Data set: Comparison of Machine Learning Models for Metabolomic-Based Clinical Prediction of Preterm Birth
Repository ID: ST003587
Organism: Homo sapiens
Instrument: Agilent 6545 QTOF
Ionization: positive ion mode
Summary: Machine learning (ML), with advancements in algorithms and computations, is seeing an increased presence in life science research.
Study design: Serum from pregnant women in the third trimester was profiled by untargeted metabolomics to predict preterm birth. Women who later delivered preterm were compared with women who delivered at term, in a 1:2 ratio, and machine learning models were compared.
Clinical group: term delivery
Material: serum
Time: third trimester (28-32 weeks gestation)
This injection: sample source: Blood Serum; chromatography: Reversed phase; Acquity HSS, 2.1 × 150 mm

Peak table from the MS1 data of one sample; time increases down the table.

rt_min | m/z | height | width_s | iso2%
0.75 | 149.953 | 1.4e3 | 3 | -
0.75 | 168.025 | 1.0e3 | 3 | -
0.75 | 82.014 | 5.2e2 | 3 | -
0.75 | 91.014 | 2.1e3 | 3 | -
0.75 | 126.999 | 1.5e3 | 3 | -
0.75 | 157.083 | 9.5e2 | 29 | -
0.75 | 68.982 | 8.9e2 | 3 | -
0.75 | 66.018 | 8.5e2 | 3 | -
0.75 | 74.032 | 6.3e2 | 3 | -
0.75 | 161.029 | 5.8e2 | 3 | -
0.76 | 73.532 | 3.1e3 | 4 | -
0.76 | 151.949 | 6.7e2 | 4 | -
0.76 | 74.531 | 5.9e2 | 3 | -
0.77 | 130.086 | 3.0e3 | 2 | -
0.77 | 309.164 | 1.2e3 | 2 | -
0.77 | 146.080 | 7.3e2 | 1 | -
0.77 | 133.097 | 6.5e2 | 2 | -
0.77 | 116.070 | 5.9e2 | 3 | -
0.77 | 146.165 | 5.8e2 | 4 | -
0.78 | 310.186 | 9.0e2 | 2 | -
0.78 | 204.957 | 8.7e2 | 2 | -
0.79 | 272.943 | 1.7e3 | 2 | -
0.79 | 243.941 | 7.5e2 | 2 | -
0.79 | 340.930 | 6.3e2 | 3 | -
0.79 | 408.917 | 5.5e2 | 2 | -
0.79 | 170.092 | 5.5e2 | 4 | -
0.79 | 212.040 | 7.7e2 | 4 | -
0.79 | 608.873 | 5.4e2 | 3 | -
0.80 | 189.160 | 2.1e3 | 4 | -
0.80 | 287.069 | 7.8e2 | 3 | -
0.81 | 169.095 | 1.7e3 | 4 | -
0.81 | 156.077 | 1.1e3 | 5 | -
0.81 | 463.024 | 5.6e2 | 3 | -
0.81 | 531.012 | 5.4e2 | 3 | -
0.81 | 161.128 | 5.1e2 | 4 | -
0.81 | 259.063 | 8.4e2 | 4 | -
0.81 | 177.061 | 5.2e2 | 3 | -
0.81 | 427.150 | 5.2e2 | 2 | -
0.81 | 395.036 | 4.9e2 | 3 | -
0.82 | 327.050 | 2.5e3 | 3 | -
0.82 | 355.056 | 6.8e2 | 3 | -
0.82 | 974.810 | 2.4e3 | 2 | -
0.82 | 668.867 | 1.2e3 | 2 | -
0.82 | 600.880 | 9.4e2 | 2 | -
0.82 | 804.842 | 9.2e2 | 2 | -
0.82 | 310.911 | 7.5e2 | 3 | -
0.82 | 872.829 | 7.2e2 | 2 | -
0.82 | 106.950 | 6.1e2 | 2 | -
0.82 | 940.815 | 5.5e2 | 2 | -
0.83 | 448.178 | 2.4e3 | 1 | -
0.83 | 736.854 | 1.0e3 | 2 | -
0.83 | 378.898 | 1.0e3 | 3 | -
0.83 | 446.886 | 9.0e2 | 3 | -
0.83 | 514.872 | 5.2e2 | 2 | -
0.83 | 454.201 | 1.7e3 | 1 | -
0.83 | 364.052 | 6.0e2 | 4 | -
0.83 | 198.974 | 5.8e2 | 3 | -
0.84 | 484.052 | 3.3e3 | 3 | -
0.84 | 624.845 | 1.9e3 | 1 | -
0.84 | 552.039 | 1.1e3 | 2 | -
0.84 | 620.026 | 6.3e2 | 2 | -
0.84 | 302.073 | 4.8e2 | 2 | -
0.84 | 352.896 | 3.5e3 | 2 | -
0.84 | 488.870 | 2.4e3 | 1 | -
0.84 | 556.858 | 2.1e3 | 1 | -
0.84 | 354.894 | 9.2e2 | 2 | -
0.84 | 422.880 | 9.0e2 | 1 | -
0.85 | 410.854 | 1.3e3 | 2 | -
0.85 | 284.909 | 1.2e3 | 2 | -
0.85 | 478.841 | 9.1e2 | 2 | -
0.85 | 412.851 | 8.4e2 | 2 | -
0.85 | 232.895 | 7.8e2 | 2 | -
0.86 | 342.867 | 9.7e2 | 2 | -
0.86 | 406.036 | 7.6e2 | 3 | -
0.86 | 474.023 | 6.0e2 | 2 | -
0.86 | 344.864 | 5.2e2 | 2 | -
0.86 | 276.877 | 4.9e2 | 2 | -
0.86 | 400.825 | 6.9e2 | 3 | -
0.86 | 402.822 | 6.1e2 | 2 | -
0.86 | 673.167 | 5.5e2 | 3 | -
0.87 | 274.880 | 6.8e2 | 2 | -
0.87 | 208.891 | 9.6e2 | 3 | -
0.88 | 206.893 | 1.7e3 | 3 | -
0.88 | 392.794 | 5.8e2 | 2 | -
0.88 | 390.797 | 5.0e2 | 2 | -
0.88 | 334.835 | 4.8e2 | 2 | -
0.88 | 266.849 | 8.0e2 | 2 | -
0.88 | 317.157 | 6.7e2 | 2 | -
0.88 | 264.852 | 5.7e2 | 2 | -
0.90 | 383.114 | 2.9e3 | 7 | -
0.91 | 219.026 | 1.2e3 | 7 | -
0.91 | 60.080 | 5.9e2 | 6 | -
0.91 | 254.823 | 1.9e3 | 5 | -
0.91 | 198.862 | 1.5e3 | 4 | -
0.91 | 372.736 | 1.2e3 | 3 | -
0.91 | 258.817 | 1.1e3 | 4 | -
0.91 | 430.694 | 8.2e2 | 3 | -
0.91 | 432.692 | 8.0e2 | 4 | -
0.91 | 312.780 | 7.1e2 | 3 | -
0.91 | 455.963 | 6.7e2 | 7 | -
0.91 | 490.650 | 6.0e2 | 3 | -
0.91 | 138.906 | 5.8e2 | 5 | -
0.91 | 370.739 | 5.6e2 | 4 | -
0.92 | 316.775 | 7.2e2 | 4 | -
0.92 | 152.022 | 4.9e2 | 4 | -
0.92 | 80.947 | 3.1e3 | 8 | -
0.92 | 256.820 | 2.7e3 | 4 | -
0.92 | 314.778 | 1.1e3 | 4 | -
0.92 | 374.733 | 8.8e2 | 3 | -
0.92 | 154.058 | 8.1e2 | 8 | -
0.92 | 96.922 | 7.6e2 | 7 | -
0.93 | 82.944 | 1.1e3 | 7 | -
0.93 | 376.927 | 7.5e2 | 6 | -
0.93 | 494.841 | 6.1e2 | 5 | -
0.93 | 196.864 | 1.7e3 | 4 | -
0.94 | 74.096 | 9.7e2 | 4 | -
0.94 | 106.112 | 7.4e2 | 6 | -
0.94 | 378.924 | 7.5e2 | 6 | -
0.94 | 453.965 | 7.0e2 | 6 | -
0.94 | 230.953 | 4.9e2 | 4 | -
0.95 | 318.968 | 1.4e3 | 6 | -
0.95 | 398.004 | 8.2e2 | 7 | -
0.95 | 214.141 | 2.6e3 | 3 | -
0.95 | 153.102 | 5.0e2 | 4 | -
0.96 | 208.154 | 1.5e3 | 5 | -
0.96 | 396.007 | 1.3e3 | 7 | -
0.96 | 215.175 | 1.0e3 | 4 | -
0.96 | 123.091 | 9.8e2 | 4 | -
0.96 | 176.127 | 8.1e2 | 8 | -
0.96 | 99.092 | 7.6e2 | 3 | -
0.96 | 116.107 | 5.9e2 | 7 | -
0.96 | 129.101 | 5.2e2 | 6 | -
0.96 | 102.091 | 5.1e2 | 12 | -
0.96 | 155.118 | 4.9e2 | 5 | -
0.96 | 365.299 | 4.9e2 | 4 | -
0.97 | 174.149 | 3.1e3 | 6 | -
0.97 | 204.055 | 2.1e3 | 13 | -
0.97 | 261.011 | 1.3e3 | 7 | -
0.97 | 169.058 | 1.2e3 | 9 | -
0.97 | 302.125 | 1.1e3 | 7 | -
0.97 | 143.117 | 1.0e3 | 3 | -
0.97 | 102.127 | 1.0e3 | 4 | -
0.97 | 162.050 | 9.7e2 | 4 | -
0.97 | 203.143 | 8.9e2 | 7 | -
0.97 | 276.215 | 8.9e2 | 4 | -
0.97 | 346.120 | 7.6e2 | 9 | -
0.97 | 320.965 | 7.2e2 | 7 | -
0.97 | 270.957 | 6.7e2 | 4 | -
0.97 | 208.094 | 5.7e2 | 8 | -
0.97 | 195.073 | 5.6e2 | 3 | -
0.97 | 158.153 | 1.4e3 | 6 | -
0.97 | 141.069 | 8.0e2 | 12 | -
0.97 | 191.077 | 5.0e2 | 10 | -
0.97 | 101.115 | 4.9e2 | 7 | -
0.97 | 156.101 | 4.8e2 | 7 | -
0.98 | 158.118 | 1.7e3 | 7 | -
0.98 | 180.101 | 1.1e3 | 7 | -
0.98 | 215.139 | 8.6e2 | 7 | -
0.98 | 164.029 | 5.2e2 | 10 | -
0.98 | 172.133 | 5.0e2 | 7 | -
0.98 | 537.192 | 1.9e3 | 5 | -
0.98 | 145.105 | 1.6e3 | 9 | -
0.98 | 137.071 | 4.8e2 | 11 | -
0.99 | 241.154 | 1.7e3 | 8 | -
0.99 | 175.119 | 1.9e3 | 13 | -
0.99 | 142.047 | 1.1e3 | 9 | -
0.99 | 160.035 | 6.8e2 | 8 | -
0.99 | 389.178 | 6.3e2 | 5 | -
0.99 | 168.076 | 6.0e2 | 20 | -
0.99 | 316.110 | 5.9e2 | 13 | -
1.00 | 170.079 | 9.0e2 | 11 | -
1.00 | 147.076 | 2.3e3 | 12 | -
1.00 | 282.096 | 2.2e3 | 7 | -
1.00 | 186.148 | 6.2e2 | 8 | -
1.00 | 136.075 | 5.5e2 | 9 | -
1.00 | 156.076 | 5.2e2 | 12 | -
1.01 | 213.123 | 1.8e3 | 7 | -
1.01 | 320.157 | 1.1e3 | 8 | -
1.01 | 178.107 | 8.2e2 | 10 | -
1.01 | 224.089 | 5.2e2 | 8 | -
1.02 | 184.107 | 6.7e2 | 4 | -
1.02 | 184.073 | 5.9e2 | 6 | -
1.02 | 169.035 | 2.9e3 | 9 | -
1.02 | 115.069 | 2.6e3 | 12 | -
1.02 | 138.053 | 2.2e3 | 12 | -
1.02 | 198.074 | 2.0e3 | 10 | -
1.02 | 120.065 | 1.4e3 | 13 | -
1.02 | 291.103 | 1.3e3 | 8 | -
1.02 | 291.068 | 1.1e3 | 9 | -
1.02 | 152.031 | 1.0e3 | 9 | -
1.02 | 159.028 | 8.7e2 | 10 | -
1.02 | 212.089 | 8.5e2 | 10 | -
1.02 | 146.092 | 7.9e2 | 8 | -
1.02 | 174.013 | 7.2e2 | 5 | -
1.02 | 129.065 | 6.5e2 | 11 | -
1.02 | 176.102 | 6.2e2 | 8 | -
1.02 | 210.073 | 5.6e2 | 12 | -
1.02 | 282.117 | 5.4e2 | 6 | -
1.03 | 208.069 | 2.1e3 | 8 | -
1.03 | 154.084 | 1.5e3 | 8 | -
